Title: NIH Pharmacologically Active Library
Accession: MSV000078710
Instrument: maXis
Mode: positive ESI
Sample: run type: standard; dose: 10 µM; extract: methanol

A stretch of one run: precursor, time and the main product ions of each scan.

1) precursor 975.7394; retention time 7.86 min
975.7416	18
685.4291	8
607.3789	5
496.2775	5
317.2652	25
316.2632	100
315.1790	6
314.2480	7
313.2323	9
309.1285	12

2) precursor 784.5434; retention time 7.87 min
607.3878	5
551.3300	8
496.2671	4
495.2657	11
439.2017	10
383.1387	4
124.0887	21
123.0956	15
122.0975	100
107.0730	6

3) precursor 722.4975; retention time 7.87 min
686.4351	20
685.4344	100
608.3875	3
607.3878	7
552.3320	3
551.3256	11
496.2691	4
495.2643	13
439.2030	8
383.1412	5

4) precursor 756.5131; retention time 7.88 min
721.3661	17
688.4337	15
687.4396	29
686.4352	55
685.4312	100
649.4099	18
648.2717	19
496.0981	16
94.0668	41
93.9719	17

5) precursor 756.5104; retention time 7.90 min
692.9117	14
691.4533	18
687.4388	25
686.4391	42
685.4346	100
662.4510	14
648.4219	20
496.2631	14
95.0729	15
94.0691	22

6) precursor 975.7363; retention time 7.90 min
975.7401	100
910.0830	20
686.4102	35
685.4434	21
664.4477	21
495.2512	21
315.1506	21
313.2272	31
310.1628	21
309.1273	68

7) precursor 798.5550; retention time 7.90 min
795.5526	12
607.3864	15
495.2649	11
440.2012	12
138.0847	16
137.1092	45
136.1125	100
134.0966	25
118.0568	11
111.0535	10

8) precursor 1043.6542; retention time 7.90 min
720.3687	16
704.3586	21
694.3944	14
693.9126	12
693.4139	14
692.9102	44
692.4126	59
691.9130	100
691.4072	69
647.4140	30

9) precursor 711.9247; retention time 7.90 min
704.3575	31
691.0033	30
688.4665	33
687.4751	91
649.4260	30
647.4147	100
495.2661	35
479.2377	32
439.2121	30
381.7461	33

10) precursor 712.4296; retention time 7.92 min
710.7885	35
705.3442	35
699.9313	38
669.4756	32
662.4308	32
658.9161	33
647.4272	100
593.2524	33
220.1661	31
212.1575	32

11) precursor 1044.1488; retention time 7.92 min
722.3750	13
720.3830	28
693.9176	25
693.4076	27
692.9130	42
692.4096	54
691.9129	100
691.4104	85
648.4257	25
647.4211	41

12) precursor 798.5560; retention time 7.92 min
795.5337	21
608.3868	12
551.3338	22
496.2754	17
495.2686	12
148.1144	10
137.1095	30
136.1130	100
134.0984	17
113.8924	11

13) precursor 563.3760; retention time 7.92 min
563.3707	100
561.4080	20
561.3794	33
539.3685	21
391.0454	19
385.2344	20
354.1900	27
283.2643	25
282.2804	25
164.1421	19

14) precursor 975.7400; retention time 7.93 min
975.7362	87
714.4883	30
713.5251	43
657.4506	30
314.2423	53
313.2273	100
311.1510	31
310.1350	40
309.1370	42
243.9412	29

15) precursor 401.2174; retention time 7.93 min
354.6848	53
353.1781	65
291.0752	44
278.0766	45
263.0584	45
262.0534	100
246.0918	47
191.1447	94
147.1123	39
132.9995	38

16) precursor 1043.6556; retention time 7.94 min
720.3755	14
693.4080	30
692.9138	36
692.4108	72
691.9126	76
691.4129	100
662.4449	15
648.4186	25
647.4197	54
385.2924	18

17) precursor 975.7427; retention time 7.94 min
975.7457	100
685.4388	36
675.4511	26
647.3094	27
607.3883	38
316.2632	41
313.2227	52
310.1407	26
309.1295	73
191.0219	27

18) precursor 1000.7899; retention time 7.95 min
663.4525	84
608.3895	29
607.3881	35
552.3274	26
551.3245	64
496.2666	62
495.2640	58
439.2045	35
341.2638	43
338.3410	100

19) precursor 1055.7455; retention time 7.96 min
687.4393	12
686.4369	44
685.4335	100
551.3193	2
397.2892	2
395.2968	2
394.2984	19
393.2964	49
167.0305	2
149.0245	3

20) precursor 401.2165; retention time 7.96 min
352.7055	57
352.6769	87
346.1640	97
345.1673	95
344.6618	100
280.0744	71
262.0450	86
191.1475	78
173.1252	56
126.9685	57

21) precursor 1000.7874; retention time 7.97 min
664.4403	33
663.4490	97
608.3947	54
607.3909	69
552.3177	51
551.3291	98
495.2668	100
341.2652	57
339.2829	34
338.3460	48

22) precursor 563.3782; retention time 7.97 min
563.3789	100
560.4541	13
560.3890	13
457.4927	18
331.2061	15
310.3102	15
282.2771	13
197.1214	13
158.9639	12
94.0761	15

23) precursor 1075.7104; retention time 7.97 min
688.4443	4
687.4384	13
686.4365	49
685.4346	100
414.2661	14
413.2655	39
412.3388	3
411.3046	3
302.1442	3
301.1390	4

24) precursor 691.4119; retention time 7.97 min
689.4443	25
688.4446	100
687.4415	53
687.1581	12
551.3120	10
477.2801	8
352.6783	9
303.1853	8
225.1196	9
127.1502	8

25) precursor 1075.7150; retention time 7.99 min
688.4412	3
687.4382	11
686.4362	50
685.4332	100
415.2648	2
414.2682	14
413.2656	36
411.3068	2
302.1457	2
301.1431	4

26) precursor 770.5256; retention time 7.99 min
686.4245	18
685.4370	27
471.1562	12
346.2206	11
111.0577	13
110.0650	12
109.0776	25
108.0811	100
66.9072	11
52.9210	11

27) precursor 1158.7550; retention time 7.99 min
687.4297	20
686.4335	49
685.4355	95
499.3954	10
498.2990	8
497.3756	11
497.2952	12
496.3024	28
496.1513	8
495.2976	100

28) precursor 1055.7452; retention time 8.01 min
687.4400	11
686.4363	50
685.4349	100
495.2590	5
395.3078	5
394.3025	18
393.2963	56
167.0362	3
150.0294	3
149.0234	6

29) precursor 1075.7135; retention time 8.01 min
687.4408	15
686.4355	42
685.4339	100
417.3078	5
415.2969	6
414.2695	9
413.2632	44
411.3440	6
411.3104	5
301.1417	5

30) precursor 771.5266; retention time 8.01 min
686.4323	10
685.4340	14
670.3076	7
663.4573	14
608.3849	12
607.3750	8
495.2635	15
109.0776	39
108.0823	100
92.0525	7

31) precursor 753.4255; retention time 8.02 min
751.4790	10
692.3966	15
687.4551	25
686.4420	38
685.4296	100
647.4309	13
607.3948	11
592.2163	9
495.2464	10
94.0642	25

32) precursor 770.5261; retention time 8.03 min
686.4367	12
685.4321	20
551.3196	7
495.2660	8
439.2021	6
346.2164	17
316.3101	6
255.1642	8
109.0776	24
108.0814	100

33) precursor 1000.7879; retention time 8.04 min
664.4503	19
663.4483	47
608.3929	20
607.3895	59
552.3220	19
551.3245	62
496.2701	46
495.2634	100
341.2664	21
338.3417	23

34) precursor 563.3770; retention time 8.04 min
563.3804	100
561.3941	25
556.5652	15
525.3979	14
343.0758	13
343.0463	13
320.1873	16
308.1128	13
191.0386	13
173.1176	18

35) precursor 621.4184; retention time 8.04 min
619.4084	91
573.4110	70
543.1431	70
482.3118	88
461.9528	100
393.3440	72
371.2658	87
293.1305	67
189.0522	85
162.1037	75

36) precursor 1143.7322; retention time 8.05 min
688.4398	2
687.4414	8
686.4385	39
685.4351	100
663.4555	1
483.2924	1
482.2885	6
481.2837	20

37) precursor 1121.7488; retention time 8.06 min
664.4539	40
663.4523	80
608.3916	31
607.3882	88
552.3295	16
551.3273	66
496.2675	26
495.2661	100
440.2072	9
439.2019	20

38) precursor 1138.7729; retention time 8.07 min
686.4368	25
685.4347	100
664.4581	5
663.4524	11
607.3901	8
552.3301	4
551.3288	7
495.2620	6
482.2838	4
481.2836	18

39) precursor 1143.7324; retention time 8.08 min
688.4422	2
687.4406	9
686.4377	40
685.4359	100
664.4576	1
663.4531	2
483.2849	1
482.2864	6
481.2829	19

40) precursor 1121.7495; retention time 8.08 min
664.4593	33
663.4535	70
609.3994	20
608.3935	30
607.3892	89
552.3320	35
551.3271	81
496.2689	36
495.2656	100
439.2026	40

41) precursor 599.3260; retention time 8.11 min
599.3221	100
596.3898	5
560.6147	4
554.3647	4
512.2823	5
377.1922	4
156.0615	4
114.1177	4
109.0751	8
108.0796	6

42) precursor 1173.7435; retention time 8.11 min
703.4551	3
688.4428	3
687.4376	14
686.4396	56
685.5080	4
685.4343	100
663.4451	3
513.2931	7
512.2990	21
511.2916	75

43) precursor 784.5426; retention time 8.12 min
663.4475	10
607.3953	8
551.3292	16
496.2614	8
495.2659	14
439.1975	7
124.0876	15
123.0964	19
122.0976	100
107.0723	6

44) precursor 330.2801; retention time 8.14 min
330.2796	100
316.2603	8
315.2526	30
314.2466	54
300.2291	24
274.2251	6
245.1740	9
230.1946	7
230.1568	10
151.8313	6

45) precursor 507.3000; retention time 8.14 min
507.2985	40
505.3360	100
401.2776	23
396.3094	19
358.3373	18
338.1020	20
290.1899	18
211.1238	23
190.9888	20
136.0465	18

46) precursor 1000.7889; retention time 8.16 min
664.4521	22
663.4514	55
608.3919	26
607.3884	66
553.3317	7
552.3312	19
551.3275	64
496.2685	29
495.2662	100
439.2021	24

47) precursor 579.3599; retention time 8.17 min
506.2786	24
505.2858	59
450.2269	48
449.2245	100
393.1662	100
371.1797	23
339.1020	23
337.0983	47
315.1154	40
259.0526	46

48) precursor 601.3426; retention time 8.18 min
601.3378	100
599.3996	5
599.3255	5
598.3846	12
535.2768	4
370.2691	4
346.1199	4
277.1744	4
99.0057	4
98.9831	4

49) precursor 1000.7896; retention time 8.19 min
664.4540	33
663.4508	59
609.3922	9
608.3940	34
607.3899	73
552.3339	24
551.3273	68
496.2669	32
495.2658	100
439.2028	30

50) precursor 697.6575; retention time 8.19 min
563.3749	26
361.3257	77
360.3250	100
357.3135	26
311.2973	29
299.0585	27
281.0534	29
225.0403	30
184.8917	25
158.9791	28

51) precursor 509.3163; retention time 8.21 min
509.3143	100
507.4169	6
507.3157	8
506.4497	6
506.3381	6
287.1771	7
287.1535	6
230.1162	6
216.0952	6
107.0919	6

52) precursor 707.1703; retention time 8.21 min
707.1690	100
703.5541	10
373.0919	10
361.0335	12
357.0687	26
356.0714	12
355.0653	14
286.0091	16
224.0728	14
149.0422	12

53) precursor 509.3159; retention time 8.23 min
509.3145	100
507.3702	14
507.3362	19
506.6783	9
506.3282	9
469.3708	12
239.0782	8
236.0719	7
199.1416	8
150.1806	8

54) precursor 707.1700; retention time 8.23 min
707.1672	100
705.4888	10
359.0264	11
355.0668	11
341.0224	11
301.0548	15
287.0068	10
281.0518	9
223.0639	9
129.9848	11

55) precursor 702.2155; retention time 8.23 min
355.0709	100
341.0197	46
300.0625	34
299.0617	49
285.0086	50
281.0523	73
266.9996	53
225.0425	30
223.0636	44
207.0318	31

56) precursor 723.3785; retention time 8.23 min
723.3757	22
721.4664	5
703.4266	4
687.4387	4
686.4376	50
685.4339	100
684.4122	4
551.3451	7
495.2674	11
439.1923	5

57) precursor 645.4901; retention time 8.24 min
645.4938	100
643.9620	6
613.6353	7
589.4587	7
391.1876	6
318.1639	7
312.3543	7
277.2176	6
264.1241	6
129.9939	7

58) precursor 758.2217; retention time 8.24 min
415.0404	74
355.0673	72
341.0179	75
299.0636	99
285.0110	62
281.0515	100
225.0428	64
221.0799	91
149.0470	74
147.0649	80

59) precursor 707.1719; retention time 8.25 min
707.1683	100
705.5405	16
705.4731	15
705.4575	18
659.4890	24
359.0161	16
341.0170	20
300.0643	15
299.0550	18
225.0362	17

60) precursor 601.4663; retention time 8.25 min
601.4633	100
598.4933	14
563.4081	10
561.4116	9
328.1711	39
317.1316	11
240.1719	10
196.9819	9
183.1172	9
95.0866	8
